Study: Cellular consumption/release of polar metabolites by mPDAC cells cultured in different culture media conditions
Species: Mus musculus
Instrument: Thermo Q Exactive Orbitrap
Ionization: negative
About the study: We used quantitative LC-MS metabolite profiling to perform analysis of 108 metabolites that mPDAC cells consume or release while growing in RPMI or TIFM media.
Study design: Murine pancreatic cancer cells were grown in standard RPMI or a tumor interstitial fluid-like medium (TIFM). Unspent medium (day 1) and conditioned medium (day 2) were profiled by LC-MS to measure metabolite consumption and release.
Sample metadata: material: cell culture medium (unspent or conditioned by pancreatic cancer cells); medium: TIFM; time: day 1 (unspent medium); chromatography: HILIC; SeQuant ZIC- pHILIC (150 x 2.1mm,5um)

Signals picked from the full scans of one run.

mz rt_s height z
91.950 491 1.1e5 -
159.549 491 9.6e4 -
159.432 491 9.4e4 -
662.394 491 8.5e4 -
553.713 491 8.3e4 -
753.674 491 8.0e4 -
523.372 491 8.0e4 -
89.044 491 7.8e4 -
144.137 491 7.1e4 -
335.149 491 7.0e4 -
98.823 491 6.9e4 -
287.175 491 6.7e4 -
241.097 491 6.4e4 -
135.041 491 6.3e4 -
218.072 491 6.1e4 -
301.904 491 6.1e4 -
256.743 491 6.1e4 -
257.005 491 5.9e4 -
184.704 491 5.8e4 -
245.160 491 5.8e4 -
168.752 491 5.8e4 -
104.414 491 5.1e4 -
88.771 491 4.8e4 -
130.847 491 4.5e4 -
99.419 491 4.5e4 -
221.006 491 4.3e4 -
115.004 491 4.1e4 -
82.637 491 4.0e4 -
107.594 491 3.9e4 -
128.998 491 3.9e4 -
86.022 491 3.5e4 -
123.869 491 3.4e4 -
85.218 491 3.4e4 -
71.795 491 3.2e4 -
91.031 491 3.0e4 -
157.086 492 2.1e5 -
188.095 492 1.3e5 -
477.242 492 1.2e5 -
191.053 492 1.2e5 -
343.134 492 1.0e5 -
285.123 492 9.1e4 -
469.738 492 7.9e4 -
132.031 492 7.9e4 -
136.086 492 5.9e4 -
360.118 492 5.7e4 -
464.208 492 5.4e4 -
234.057 492 5.0e4 -
93.007 492 4.8e4 -
119.312 492 4.8e4 -
173.091 492 4.7e4 -
199.002 492 4.6e4 -
76.040 492 4.6e4 -
74.844 492 4.5e4 -
357.131 492 4.5e4 -
94.773 492 4.4e4 -
138.430 492 4.4e4 -
237.872 492 4.3e4 -
197.527 492 4.2e4 -
89.206 492 4.1e4 -
113.226 492 4.0e4 -
104.004 492 4.0e4 -
102.876 492 3.9e4 -
150.205 492 3.9e4 -
80.966 492 3.6e4 -
136.053 493 1.8e5 -
255.235 493 1.8e5 -
159.489 493 1.5e5 -
273.103 493 1.2e5 -
293.178 493 7.3e4 -
222.052 493 6.4e4 -
138.021 493 5.5e4 -
312.353 493 5.2e4 -
294.400 493 4.9e4 -
74.232 493 3.4e4 -
424.130 494 1.3e5 -
311.172 494 1.1e5 -
381.120 494 1.1e5 -
321.211 494 1.0e5 -
637.959 494 1.0e5 -
147.031 494 7.3e4 -
189.079 494 7.2e4 -
463.949 494 6.5e4 -
829.251 494 5.0e4 -
85.030 494 3.8e4 -
165.601 494 3.8e4 -
81.553 494 3.2e4 -
79.106 494 2.9e4 -
637.946 495 1.0e5 -
184.063 495 9.2e4 -
269.089 495 8.1e4 -
282.003 495 4.7e4 -
215.094 495 4.1e4 -
135.972 497 2.0e5 -
261.053 497 1.4e5 -
503.104 497 1.1e5 -
242.043 497 9.6e4 -
202.050 497 5.8e4 -
411.497 497 3.2e4 -
271.321 497 3.1e4 -
236.006 498 2.1e5 -
